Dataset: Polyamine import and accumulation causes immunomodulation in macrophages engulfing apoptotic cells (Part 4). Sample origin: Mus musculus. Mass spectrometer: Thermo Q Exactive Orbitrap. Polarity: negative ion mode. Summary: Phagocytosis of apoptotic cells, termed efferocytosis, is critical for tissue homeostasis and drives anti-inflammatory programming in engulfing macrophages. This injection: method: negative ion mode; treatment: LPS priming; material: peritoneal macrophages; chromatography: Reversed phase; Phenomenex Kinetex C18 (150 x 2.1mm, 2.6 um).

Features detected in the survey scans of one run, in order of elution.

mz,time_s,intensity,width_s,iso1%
225.052,221,1.7e4,3,-
192.052,222,2.0e4,4,-
124.039,222,1.6e4,3,-
122.011,222,2.8e4,40,-
131.008,222,2.7e4,38,-
133.027,222,2.5e4,32,-
154.040,222,1.8e4,17,-
148.014,223,9.5e4,25,-
136.998,223,5.5e4,28,-
198.041,223,4.2e4,24,-
176.045,223,3.9e4,47,-
213.052,223,2.4e4,37,-
148.025,223,2.4e4,11,-
114.029,223,2.2e4,7,-
67.012,223,1.7e4,4,-
267.111,223,1.5e4,8,-
216.853,223,1.3e5,8,-
217.853,223,3.2e4,9,-
239.068,223,1.7e4,3,-
176.065,223,1.3e4,5,-
256.095,223,1.2e4,2,-
98.034,224,8.6e4,93,-
99.924,224,7.8e4,9,-
214.073,224,6.1e4,66,-
164.056,224,4.0e4,57,-
201.957,224,1.7e4,2,-
164.045,224,9.9e4,48,-
191.056,224,9.5e4,4,-
174.077,224,9.1e4,93,-
137.045,224,8.7e4,87,-
190.072,224,8.4e4,3,-
202.072,224,7.9e4,91,-
162.077,224,7.3e4,93,-
176.057,224,5.6e4,47,-
216.088,224,5.1e4,39,-
182.949,224,3.7e4,7,-
201.077,224,3.4e4,3,-
203.056,224,3.2e4,55,-
256.846,224,2.8e4,8,-
248.973,224,2.6e4,2,-
215.104,224,2.4e4,47,-
244.083,224,1.9e4,2,-
231.099,224,1.9e4,3,-
168.040,224,1.7e4,3,-
214.109,224,1.6e4,1,-
177.077,225,1.2e5,3,-
205.072,225,1.2e5,90,-
161.082,225,1.1e5,95,-
165.077,225,1.0e5,3,-
189.077,225,8.6e4,8,-
160.050,225,7.9e4,67,-
200.093,225,7.8e4,95,-
84.019,225,7.8e4,2,-
174.886,225,5.5e4,4,-
185.082,225,5.5e4,96,-
183.067,225,5.5e4,40,-
212.093,225,5.4e4,94,-
156.055,225,5.4e4,66,-
179.056,225,5.0e4,39,-
112.050,225,4.8e4,2,-
204.088,225,4.6e4,3,-
191.093,225,3.6e4,3,-
174.066,225,3.2e4,3,-
139.061,225,2.9e4,2,-
190.061,225,2.2e4,2,-
125.927,225,2.1e4,12,-
182.056,225,2.0e4,3,-
141.922,225,2.0e4,13,-
167.056,225,1.5e4,3,-
67.029,225,1.5e5,51,-
162.066,225,1.2e5,3,-
96.055,225,1.2e5,64,-
81.044,225,9.3e4,27,-
94.040,225,6.6e4,87,-
92.927,225,6.4e4,2,-
158.071,225,5.1e4,2,-
94.924,225,4.7e4,2,-
180.077,225,3.2e4,25,-
230.104,225,2.4e4,30,-
129.044,225,2.3e4,30,-
131.060,225,2.1e4,8,-
176.082,225,1.9e4,4,-
79.029,225,1.2e5,40,-
107.037,225,1.1e5,1,-
130.956,225,6.3e4,1,-
164.082,225,4.9e4,23,-
846.622,225,4.6e4,2,81
818.591,225,4.1e4,2,-
93.044,225,3.9e4,24,-
123.066,225,3.8e4,6,-
540.330,225,3.6e4,3,-
788.544,225,3.5e4,4,-
365.218,225,2.1e4,5,-
102.955,226,1.3e5,2,-
144.040,226,1.3e5,5,-
144.922,226,1.2e5,1,-
100.932,226,1.0e5,1,-
156.943,226,8.2e4,1,-
134.046,226,5.0e4,10,-
198.931,226,3.7e4,1,-
167.876,226,1.4e5,2,-
192.958,226,1.2e5,2,-
239.969,226,1.2e5,1,-
149.993,226,1.1e5,2,-
122.071,226,1.1e5,2,-
220.959,226,1.1e5,2,-
146.907,226,1.0e5,2,-
174.933,226,1.0e5,1,-
188.971,226,8.9e4,2,-
220.995,226,7.9e4,1,-
182.954,226,7.9e4,1,-
110.998,226,6.2e4,2,-
138.859,226,6.0e4,1,-
241.968,226,5.3e4,1,-
177.967,226,5.0e4,1,-
153.991,226,4.1e4,3,-
148.905,226,3.9e4,1,-
227.793,226,1.4e5,1,-
173.828,226,1.3e5,2,-
130.930,226,1.2e5,2,-
554.346,226,1.2e5,3,30
206.959,226,1.1e5,2,-
207.864,226,1.1e5,1,-
103.955,226,1.0e5,2,-
236.879,226,8.2e4,1,-
210.930,226,7.9e4,2,-
173.955,226,5.8e4,2,-
89.939,226,4.7e4,2,-
271.940,226,4.3e4,2,-
102.029,226,2.1e4,23,-
149.904,227,8.5e4,2,-
165.018,227,6.7e4,10,-
98.954,227,5.6e4,1,-
208.957,227,4.5e4,3,-
156.000,227,4.3e4,29,-
151.902,227,4.2e4,3,-
232.924,227,3.5e4,3,-
112.936,227,3.4e4,1,-
346.055,227,3.2e4,4,-
100.966,227,3.1e4,3,-
103.002,227,8.9e4,8,-
356.847,227,8.9e4,2,-
318.884,227,8.0e4,2,-
279.870,227,5.0e4,1,-
124.965,227,4.9e4,1,-
382.550,227,4.5e4,2,-
144.974,227,2.8e4,3,-
99.970,227,1.8e4,6,-
132.029,227,1.5e4,2,-
290.903,228,1.4e5,2,-
240.907,228,1.3e5,2,-
174.991,228,8.3e4,7,-
354.851,228,8.3e4,2,-
294.895,228,6.3e4,2,-
164.888,228,5.1e4,2,-
239.911,228,4.9e4,2,-
316.889,228,3.8e4,2,-
237.915,228,3.1e4,3,-
179.943,228,2.6e4,3,-
166.890,228,2.0e4,2,-
317.922,228,2.0e4,2,-
153.027,228,1.9e4,5,-
144.976,228,1.4e4,5,-
204.903,228,5.0e4,3,-
238.870,228,4.5e4,5,-
161.888,228,3.7e4,2,-
234.872,228,3.7e4,6,-
202.902,228,3.4e4,3,-
201.903,228,2.8e4,3,-
239.871,228,2.6e4,7,-
242.872,228,2.4e4,6,-
296.937,228,1.9e4,4,-
134.058,228,1.8e4,7,-
164.894,228,1.5e5,6,-
161.893,228,1.5e5,7,-
240.870,228,6.0e4,5,-
237.871,228,4.0e4,7,-
236.870,228,2.7e4,6,-
200.903,228,1.7e4,2,-
88.987,229,1.4e5,7,-
158.892,229,1.1e5,7,-
299.098,229,1.2e5,13,-
132.981,229,5.5e4,6,-
178.972,229,4.7e4,10,-
194.945,229,3.1e4,11,-
580.361,229,1.3e4,2,-
90.970,229,1.9e4,6,-
299.044,229,1.8e4,5,-
181.008,229,1.6e4,5,-
276.355,229,1.3e4,3,-
199.169,230,1.5e4,3,-
94.982,230,1.0e4,3,-
210.078,230,1.9e4,13,-
96.971,230,1.3e4,9,-
66.016,231,7.5e4,17,-
106.044,231,2.3e4,5,-
156.920,231,2.3e4,10,-
175.951,231,2.0e4,10,-
255.233,231,4.9e4,19,-
98.965,231,4.7e4,13,-
132.945,231,2.1e4,18,-
258.881,231,2.0e4,7,-
247.896,231,1.5e4,3,-
170.046,231,1.3e4,3,-
158.054,231,1.2e4,3,-
100.984,232,9.2e4,9,-
130.991,232,4.1e4,15,-
154.927,232,2.3e4,12,-
240.076,232,2.1e4,14,-
196.388,232,1.7e4,7,-
110.071,232,9.6e4,29,-
216.088,232,3.7e4,14,-
165.041,232,3.6e4,5,-
218.898,232,2.3e4,8,-
174.933,232,2.3e4,11,-
153.029,232,2.3e4,5,-
212.093,232,2.1e4,18,-
143.914,232,2.1e4,8,-
241.074,232,2.0e4,9,-
156.040,232,2.0e4,5,-
236.372,232,1.9e4,5,-
201.088,232,1.8e4,3,-
204.088,232,1.8e4,19,-
200.057,232,1.8e4,19,-
151.069,232,1.7e4,20,-
199.073,232,1.6e4,3,-
156.029,232,1.4e4,8,-
132.038,232,1.3e4,3,-
120.895,232,1.2e4,4,-
160.050,233,5.6e4,24,-
202.073,233,3.5e4,21,-
137.071,233,3.2e4,25,-
137.009,233,3.1e4,4,-
146.046,233,2.4e4,8,-
213.089,233,2.4e4,13,-
177.041,233,2.3e4,26,-
117.019,233,2.2e4,5,-
219.088,233,1.8e4,17,-
93.000,233,1.5e4,15,-
172.070,233,1.4e4,7,-
160.070,233,1.4e4,7,-
135.970,233,1.2e4,6,-
112.014,233,1.2e5,3,-
94.003,233,8.2e4,4,-
192.077,233,4.6e4,25,-
93.019,233,4.5e4,3,-
111.030,233,4.5e4,2,-
123.030,233,4.2e4,3,-
127.025,233,4.2e4,4,-
118.898,233,3.5e4,8,-
151.025,233,3.2e4,2,-
136.025,233,2.5e4,2,-
68.024,233,2.4e4,5,-
169.050,233,2.4e4,51,-
121.014,233,2.2e4,2,-
125.046,233,2.1e4,3,-
188.093,233,2.0e4,16,-
155.020,233,1.9e4,2,-
292.876,233,1.9e4,6,-
131.060,233,1.7e4,12,-
225.089,233,1.7e4,18,-
275.054,233,1.6e4,7,-
228.088,233,1.6e4,7,-
118.950,233,1.6e4,7,-
163.025,233,1.6e4,2,-
83.035,233,1.5e4,3,-
94.976,233,1.3e4,4,-
119.060,233,9.1e4,25,-
66.008,233,8.4e4,19,-
84.019,233,5.1e4,23,-
161.099,233,4.5e4,15,-
106.047,233,4.3e4,19,-
188.057,233,2.9e4,19,-
174.066,233,2.7e4,22,-
152.885,233,2.4e4,7,-
191.093,233,2.4e4,20,-
74.960,233,2.3e4,10,-
176.057,233,1.9e4,24,-
203.056,233,1.8e4,25,-
505.987,233,1.8e4,20,-
203.093,233,1.8e4,20,-
176.082,233,1.7e4,23,-
221.067,233,1.6e4,8,-
109.035,233,1.6e4,5,-
118.003,233,1.4e4,7,-
112.980,233,1.3e4,4,-
274.872,233,1.1e4,4,-
150.888,234,7.2e4,8,-
106.043,234,3.6e4,9,-
336.868,234,2.2e4,9,-
153.029,234,2.2e4,3,-
136.990,234,2.2e4,30,-
82.953,234,2.1e4,10,-
93.021,234,2.0e4,13,-
287.880,234,1.9e4,4,-
133.922,234,1.8e4,8,-
129.018,234,2.1e4,10,-
167.836,234,2.0e4,11,-
115.002,234,1.6e4,22,-
132.922,234,1.3e5,10,-
196.894,234,7.2e4,17,-
158.955,234,1.6e4,3,-
273.883,235,1.9e4,14,-
70.011,235,1.3e4,3,-
160.953,235,1.2e4,3,-
272.883,236,9.6e4,12,-
192.910,236,7.8e4,20,-
256.902,236,6.9e4,13,-
138.889,236,5.4e4,14,-
136.897,236,3.3e4,6,-
208.934,236,3.2e4,11,-
124.003,236,3.0e4,29,-
103.029,236,1.2e4,7,-
151.060,236,7.5e4,24,-
171.076,236,3.8e4,26,-
191.019,236,1.9e4,17,-
100.990,236,1.6e4,19,-
159.084,236,1.1e4,3,-
117.002,237,1.4e5,29,-
352.856,237,3.4e4,13,-
108.038,237,2.9e4,16,-
372.862,237,1.8e4,8,-
346.055,237,1.6e4,6,-
115.029,237,7.0e4,55,-
98.043,237,5.6e4,33,-
115.989,237,5.2e4,25,-
285.083,237,4.6e4,13,-
171.047,237,1.2e4,2,-
124.039,237,5.7e4,34,-
146.023,237,3.8e4,29,-
169.833,237,2.3e4,11,-
117.986,237,2.0e4,23,-
132.038,237,1.4e4,6,-
104.010,237,1.4e4,4,-
172.050,237,1.4e4,15,-
200.858,237,1.3e4,2,-
275.878,237,1.2e4,5,-
178.061,238,7.8e4,30,-
130.956,238,1.7e4,18,-
204.903,238,1.3e4,4,-
125.054,238,4.6e4,31,-
124.058,238,4.0e4,25,-
201.077,238,2.3e4,21,-
218.851,238,2.3e4,13,-
153.029,238,2.0e4,4,-
163.050,238,1.3e4,6,-
174.946,239,1.1e5,26,-
146.054,239,2.8e4,19,-
214.073,239,2.2e4,21,-
190.061,239,1.8e4,25,-
222.124,239,1.8e4,23,-
111.030,239,1.5e4,6,-
117.044,239,6.4e4,23,-
116.923,239,5.1e4,24,-
292.836,239,2.7e4,10,-
92.013,239,1.9e4,23,-
119.047,239,1.9e4,21,-
217.072,239,1.5e4,2,-
155.035,239,1.2e4,5,-
156.029,239,1.2e4,3,-
207.105,239,2.4e4,21,-
219.175,239,1.4e4,14,-
296.828,240,2.2e4,12,-
389.309,240,2.0e4,6,-
125.899,240,2.8e4,2,-
116.009,240,2.4e4,20,-
153.029,240,2.3e4,4,-
340.795,240,2.0e4,15,-
217.853,241,8.4e4,14,-
134.889,241,2.7e4,9,-
196.909,241,2.3e4,16,-
118.003,241,1.6e4,10,-
158.054,241,1.4e4,5,-
187.097,241,1.4e4,4,-
170.046,241,1.3e4,2,-
159.084,241,1.3e4,13,-
295.831,241,6.3e4,11,-
214.859,241,4.1e4,11,-
140.001,241,3.3e4,22,-
108.027,241,2.3e4,28,-
171.040,241,2.2e4,24,-
110.036,241,1.7e4,22,-
96.976,242,4.7e4,46,-
149.054,242,2.1e4,22,-
111.038,242,1.8e4,24,-
135.055,242,8.4e4,26,-
152.082,242,2.5e4,26,-
129.037,242,2.2e4,14,-
190.964,242,2.2e4,18,-
235.100,242,1.6e4,14,-
149.082,242,1.4e4,5,-
236.870,242,1.3e4,5,-
142.086,242,1.3e4,5,-
159.938,242,1.2e4,12,-
125.899,242,2.0e4,3,-
151.014,242,1.3e4,12,-
111.055,243,9.7e4,31,-
153.066,243,4.1e4,24,-
162.030,243,2.6e4,26,-
126.066,243,2.2e4,28,-
